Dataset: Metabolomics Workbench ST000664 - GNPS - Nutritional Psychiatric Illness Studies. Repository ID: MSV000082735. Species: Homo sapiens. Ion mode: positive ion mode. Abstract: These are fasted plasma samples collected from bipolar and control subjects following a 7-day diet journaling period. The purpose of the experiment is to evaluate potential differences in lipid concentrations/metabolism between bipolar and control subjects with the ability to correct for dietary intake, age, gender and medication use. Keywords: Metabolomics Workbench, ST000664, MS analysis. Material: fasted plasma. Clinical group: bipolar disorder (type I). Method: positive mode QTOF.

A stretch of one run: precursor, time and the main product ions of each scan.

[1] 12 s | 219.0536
98.9696	100
158.9869	27
159.0226	19
116.9785	4
54.9843	4
176.9967	3
177.0327	3
71.9486	3
203.1302	2
56.9634	2

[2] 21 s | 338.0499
179.0292	100
177.0320	99
71.0338	21
88.0587	21
285.0278	14
232.0286	8
73.0312	5
90.0562	4
105.0827	4
230.0314	3
283.0315	3
196.0540	3
124.0319	2

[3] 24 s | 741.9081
234.9195	100
292.8751	100
332.8936	78
294.8721	72
136.9418	47
643.8647	39
316.9155	39
210.8733	37
444.7312	34
545.9113	34
112.8959	33
534.6528	33
316.9287	33
414.8903	32
318.9226	32
334.8890	32
490.8164	31
496.9113	29
310.8405	29
218.9435	28
741.9107	26
536.7970	25
349.9286	25
512.8731	25
208.0143	24
114.8931	22
542.7059	21
308.8526	21
643.8965	21
593.7673	19
466.7853	18
488.8221	18
464.7781	17
296.8729	17
610.8677	17
286.7987	16

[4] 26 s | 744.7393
744.7418	100
466.7833	60
564.7606	52
292.8730	48
646.7561	40
564.9196	35
294.8701	31
588.7675	29
548.7792	26
300.9391	26
548.7983	23
450.8073	23
218.9428	23
368.8607	23
564.8384	21
490.8316	21
332.8845	18
482.9121	17
136.9426	17
286.8009	17
580.9055	17
318.9149	17
482.7531	15
270.8290	14
310.8415	14
464.7711	13
646.7794	13
646.8182	13
580.7260	12
220.9393	12
562.9499	12
546.7817	12
586.7100	11
234.9211	11
112.8960	10
302.9386	10

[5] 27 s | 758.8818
758.8802	100
578.9008	84
316.9194	78
480.9253	69
660.9034	43
300.9455	42
496.8974	29
218.9439	29
562.9254	28
136.9402	27
594.8695	24
398.9194	22
234.9140	20
464.9540	15
562.7549	13
382.9438	12
292.8765	11
464.7855	11
414.8961	11
308.8494	10
594.8986	10
660.7382	9
578.7281	8
332.8941	7
284.8073	6
562.9037	6
488.8259	6
512.8783	6
382.7796	5
284.9735	5
660.7130	5
528.8586	4
562.7714	4
488.8454	4
268.8322	3
504.8103	3

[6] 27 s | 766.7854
766.7852	100
292.8746	78
570.8315	70
488.8293	66
586.8074	53
472.8499	48
316.9183	34
308.8499	31
668.8194	28
332.8911	24
668.7964	21
390.8508	19
234.9166	18
594.8773	15
414.9027	15
136.9391	14
398.9225	13
668.8539	13
218.9429	12
112.8962	12
334.8891	11
276.9049	10
512.8889	9
300.9443	8
586.8575	7
504.7941	7
210.8703	5
586.7749	5
176.8802	5
632.7888	5
602.7816	5
530.8605	4
496.8994	4
736.8410	4
726.7694	4
648.7454	4

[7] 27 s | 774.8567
774.8518	100
316.9189	81
496.9001	73
594.8778	67
578.8988	51
676.8779	44
480.9272	34
218.9418	25
300.9455	25
332.8916	23
234.9150	23
414.8928	22
398.9202	21
136.9384	18
512.8739	13
610.8469	13
578.7290	10
480.7626	7
676.7167	5
308.8429	5
292.8869	3
586.8058	3
472.8504	3
382.9502	2
676.8317	2
692.8413	2
284.8087	2
382.7810	2

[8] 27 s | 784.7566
784.7597	100
490.8238	93
686.7753	92
588.8049	82
310.8484	53
604.7777	53
506.7947	42
332.8940	38
308.8488	37
292.8740	37
294.8710	29
488.8331	28
504.7965	27
234.9143	27
586.8148	27
316.9189	25
392.9057	21
506.8188	20
334.8925	19
512.8710	16
212.8701	14
530.8572	12
392.8480	11
514.8777	10
136.9396	10
114.8957	10
628.8235	10
176.8830	9
626.7713	9
602.7774	9
408.8282	8
684.7234	7
612.8539	7
588.8534	7
218.9435	6
138.9347	6

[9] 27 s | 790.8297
790.8325	100
316.9191	95
594.8756	84
610.8503	75
496.9007	64
512.8694	60
332.8938	55
414.8950	50
234.9158	41
692.8513	38
218.9420	25
136.9384	19
398.9237	16
300.9505	10
528.8486	9
626.8206	6
430.8624	4
626.7842	2

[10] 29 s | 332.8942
136.9401	100
234.9178	79
332.8942	18

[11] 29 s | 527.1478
291.0531	100
275.0584	27
527.1509	10

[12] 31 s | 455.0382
275.0573	100
218.9424	39
136.9380	28
455.0391	8
291.0533	4

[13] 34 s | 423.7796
378.2675	100
377.2626	30
276.1818	10
378.2470	9
347.0168	5

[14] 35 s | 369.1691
369.1728	100
105.0719	56
270.9450	15
325.0141	13
309.1301	13
279.0010	9
279.0143	9
121.0634	9
59.0616	6
323.0084	3
69.0353	3
119.0528	2

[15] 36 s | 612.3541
376.2593	100
237.0950	95
195.0357	16
198.1301	10
194.1039	6
414.2133	5
377.2696	4
552.1411	3
552.2870	3
416.2302	3
194.0936	3

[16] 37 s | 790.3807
414.2146	100
415.2184	96
387.1794	23
404.2057	12
790.3817	2

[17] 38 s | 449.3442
449.3508	100
376.2558	32
74.0996	17
135.0783	6
133.0678	3
393.0805	2
388.1852	2
298.1379	2
119.0882	2
432.3365	1
376.2998	1

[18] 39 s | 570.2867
195.0354	100
570.2874	92
116.9678	10
376.2530	3
371.2331	3
134.9776	2

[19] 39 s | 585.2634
299.1380	100
199.1297	6
271.1368	4
198.1234	3

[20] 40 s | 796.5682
421.3172	100
376.2592	38
796.5645	11
410.1629	3
409.1645	3

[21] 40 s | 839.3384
453.1672	100
425.1359	27
839.3313	11

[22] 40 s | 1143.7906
393.2859	100
768.5356	84
376.2592	56
751.5084	28
1143.7817	19

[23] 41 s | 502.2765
502.2823	100
415.2106	28
88.0753	19
431.3467	9
119.0835	8
405.9475	4
135.0775	3
415.2396	3
467.3612	2
449.3513	2
281.1431	1
485.3525	1
467.3368	1

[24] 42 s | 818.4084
415.2111	100
432.2372	43
387.1817	28
404.2070	12
119.0860	12
818.4033	11
281.1428	9
414.2199	4
398.2681	3
267.1228	3
135.0813	3
105.0719	2

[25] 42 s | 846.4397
415.2107	100
432.2370	54
846.4459	20
119.0853	11
281.1383	6
135.0801	3

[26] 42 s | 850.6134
475.3630	100
376.2549	14
850.6009	12
435.3217	8
415.2107	4
436.3202	3
790.4767	3
474.2344	3
416.2257	2

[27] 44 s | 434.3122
434.3120	100
59.0631	15
417.2170	14
119.0860	4
120.0893	3
135.0806	2
376.2608	2
136.0856	1
121.0935	1
283.1475	1
137.0878	1

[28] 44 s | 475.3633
475.3629	100
376.2589	84
59.0627	11
100.1129	7
302.1846	3
415.2074	2

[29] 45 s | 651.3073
237.1036	100
651.3123	12
415.2219	11
195.0395	8
591.2150	5
194.0970	5
633.1649	4
453.1594	3
414.2125	3
437.1836	2

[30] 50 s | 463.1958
463.1977	100
59.0629	33
376.2592	17
445.3262	10
427.3175	5
399.3145	4
430.0874	3
399.3338	3
409.3034	3
342.0148	3
446.1155	2
349.2336	2
303.2261	2
281.0457	2
446.2909	2
446.3500	2
421.2348	2
298.9622	2
381.3094	2
298.9468	2
359.2224	2
195.0325	2
342.9859	2
403.2050	2
302.1867	1
417.3367	1
88.0757	1
329.2510	1
159.0716	1
418.9034	1
407.1085	1
380.9573	1
358.9454	1
325.2198	1
278.9301	1
120.0938	1

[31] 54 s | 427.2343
427.2354	100
59.0621	34
391.3193	3
263.0908	2
410.2158	2
409.3313	2
232.9925	2
324.3246	1
292.1991	1
324.3131	1
247.1518	1
195.0293	1

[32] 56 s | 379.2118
149.0244	100
214.9532	90
258.9710	34
256.9643	30
101.0592	21
275.0168	15
196.9403	13
59.0669	12
280.0896	11
232.9681	10
334.2660	8
319.2557	8
274.9957	8
256.9993	4
232.0750	3
188.8819	3
98.9754	2
80.9532	2

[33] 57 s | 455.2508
59.0615	100
438.3278	69
420.3167	35
419.2960	28
254.9783	16
395.1094	7

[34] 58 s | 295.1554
59.0622	100
237.0820	89
195.0338	81
162.0990	45
116.9680	40
222.1189	32
204.1104	30
278.1852	29
161.0935	26
221.1190	15
277.2187	15
180.1115	14
194.0956	8
137.0603	7
166.0541	6
239.1101	5
95.0863	4
237.1044	3
203.0998	2

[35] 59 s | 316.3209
316.3206	100
281.2468	76
299.2594	46
253.2543	6
137.1319	6
148.1329	6
123.1157	5
263.2305	5
274.9700	4
175.1409	4
245.2321	3
163.1425	3
149.1304	3
153.1234	3
81.0698	3
235.2456	3
69.0709	2
214.2601	2
256.9666	2
109.1032	2
151.1468	2
83.0862	2
214.2467	2
209.1847	2
147.1169	2
57.0718	2
263.2474	2

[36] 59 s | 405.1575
349.0993	100
293.0371	42
405.1586	38
388.1844	36
59.0624	18
388.2021	15
175.0170	12
241.0288	12
175.0300	12
387.2743	11
347.1547	10
122.0654	10
231.0756	8
347.1704	7
147.0694	6
106.0752	6
105.0731	5
360.9673	5
121.0610	4
93.0730	2

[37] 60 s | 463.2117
463.2085	100
59.0629	27
446.1179	5
445.3313	4
295.2094	3
88.0775	1

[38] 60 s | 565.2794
565.2770	100
505.3160	21
59.0624	12
195.0370	11
371.0539	8
506.2101	7
487.3125	7
506.2462	5
509.2117	4
444.0024	3
400.1646	3
268.9551	2
527.2999	2
509.1799	2
505.2734	2
443.3261	2

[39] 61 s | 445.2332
445.2358	100
59.0628	54
392.3165	4
220.9721	3
429.0840	3
202.9668	3
338.9258	3
387.1065	2
348.3191	2
333.0934	2
254.9392	1
195.0326	1

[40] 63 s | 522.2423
449.1472	100
505.2234	65
393.0847	48
522.2473	27
337.0278	13
105.0704	12
385.1619	8
260.9927	5
119.0511	5
